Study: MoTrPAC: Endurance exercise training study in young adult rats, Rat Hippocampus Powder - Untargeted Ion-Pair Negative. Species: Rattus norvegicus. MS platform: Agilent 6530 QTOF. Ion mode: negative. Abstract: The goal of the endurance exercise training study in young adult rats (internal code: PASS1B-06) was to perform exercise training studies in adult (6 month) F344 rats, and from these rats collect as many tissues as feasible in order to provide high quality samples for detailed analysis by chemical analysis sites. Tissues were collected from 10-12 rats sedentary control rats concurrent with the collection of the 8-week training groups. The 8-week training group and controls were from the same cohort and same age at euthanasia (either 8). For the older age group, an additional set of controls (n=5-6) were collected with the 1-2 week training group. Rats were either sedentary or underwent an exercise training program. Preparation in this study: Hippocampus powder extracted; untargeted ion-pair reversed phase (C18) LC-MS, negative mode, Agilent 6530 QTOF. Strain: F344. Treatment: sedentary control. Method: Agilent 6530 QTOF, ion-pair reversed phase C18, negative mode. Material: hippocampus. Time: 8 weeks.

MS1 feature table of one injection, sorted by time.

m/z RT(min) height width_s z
366.999 3.63 3.9e3 10 1
243.977 3.63 1.7e3 4 -
98.025 3.63 1.2e3 18 -
436.107 3.64 1.2e3 8 -
478.099 3.66 1.1e3 20 -
184.972 3.69 4.1e3 15 -
267.073 3.69 1.4e3 21 -
165.961 3.71 1.3e3 16 -
332.048 3.71 1.0e3 20 -
100.934 3.73 3.6e3 19 -
247.972 3.73 1.1e3 20 -
228.960 3.74 1.6e3 6 -
293.097 3.74 1.4e3 11 -
227.961 3.76 3.9e3 19 -
216.962 3.76 2.0e3 19 -
415.130 3.76 9.9e2 15 -
246.972 3.78 4.4e3 22 -
181.977 3.78 1.5e3 15 -
315.081 3.79 2.6e3 33 -
678.063 3.79 1.5e3 30 -
133.923 3.79 1.4e3 13 -
349.019 3.83 1.7e3 18 1
101.933 3.84 1.0e3 11 -
353.028 3.89 1.5e3 33 -
515.045 3.91 2.0e3 20 -
700.042 3.91 1.1e3 9 -
337.063 3.94 1.4e3 16 -
718.019 3.94 1.2e3 18 -
940.003 3.96 4.4e3 3 1
983.996 3.96 1.4e3 5 -
346.010 3.96 1.1e3 15 -
1079.941 3.98 3.8e3 9 1
1051.946 3.98 3.0e3 8 1
1067.048 3.98 2.5e3 8 1
966.001 3.98 1.6e3 6 -
537.026 3.98 1.4e3 11 -
909.033 3.98 1.0e3 12 1
725.033 3.99 1.4e3 12 -
722.029 3.99 1.4e3 10 -
516.047 3.99 1.1e3 29 -
723.028 3.99 1.1e3 14 1
700.047 4.01 1.6e3 15 1
891.061 4.03 1.1e3 13 1
522.062 4.04 1.2e3 25 -
540.035 4.04 1.1e3 13 -
429.137 4.08 1.5e3 10 -
1040.038 4.09 2.8e3 7 1
908.032 4.09 1.1e3 7 -
451.118 4.11 9.8e2 9 -
158.939 4.13 2.8e3 8 -
216.853 4.14 1.3e3 9 -
415.122 4.21 1.6e3 10 -
698.211 4.23 1.1e3 8 -
601.070 4.24 1.0e3 8 -
100.933 4.26 3.6e3 9 -
320.987 4.26 2.0e3 11 -
586.107 4.26 9.9e2 9 -
133.924 4.28 1.7e3 8 -
472.998 4.28 1.6e3 15 1
639.975 4.28 1.4e3 11 -
303.015 4.28 1.3e3 16 -
636.968 4.28 1.1e3 8 -
140.953 4.28 1.1e3 8 -
169.955 4.28 1.1e3 8 -
125.965 4.29 3.8e3 10 -
622.001 4.29 1.7e3 10 1
317.980 4.29 1.5e3 13 -
113.926 4.29 9.9e2 7 -
88.041 4.31 1.2e3 12 -
309.032 4.31 1.0e3 6 -
322.984 4.31 1.0e3 13 -
318.988 4.32 1.3e3 8 -
442.070 4.39 1.3e3 7 -
498.172 4.44 2.0e3 12 -
365.136 4.49 2.6e3 10 -
1038.934 4.51 1.1e3 33 1
216.854 4.54 1.5e3 14 -
199.851 4.56 1.7e3 18 -
1037.930 4.57 2.9e3 58 -
404.065 4.64 1.0e3 6 -
443.089 4.66 1.0e3 7 -
1033.988 4.67 1.8e3 28 -
442.083 4.67 1.0e3 6 -
118.925 4.69 2.4e3 14 -
1041.040 4.69 1.1e3 11 -
99.926 4.71 2.0e3 12 -
940.001 4.77 1.3e3 17 -
658.947 4.81 1.0e3 31 -
447.922 4.86 1.2e3 38 -
651.107 4.86 1.1e3 14 -
652.178 4.87 1.4e3 13 -
975.207 4.89 3.4e3 11 1
603.041 4.89 1.4e3 15 -
634.153 4.89 1.3e3 14 -
601.041 4.89 1.1e3 9 -
605.911 4.89 9.9e2 37 -
569.103 4.91 4.0e3 14 -
997.189 4.91 1.6e3 10 1
660.055 4.91 1.5e3 9 1
585.071 4.91 1.3e3 13 -
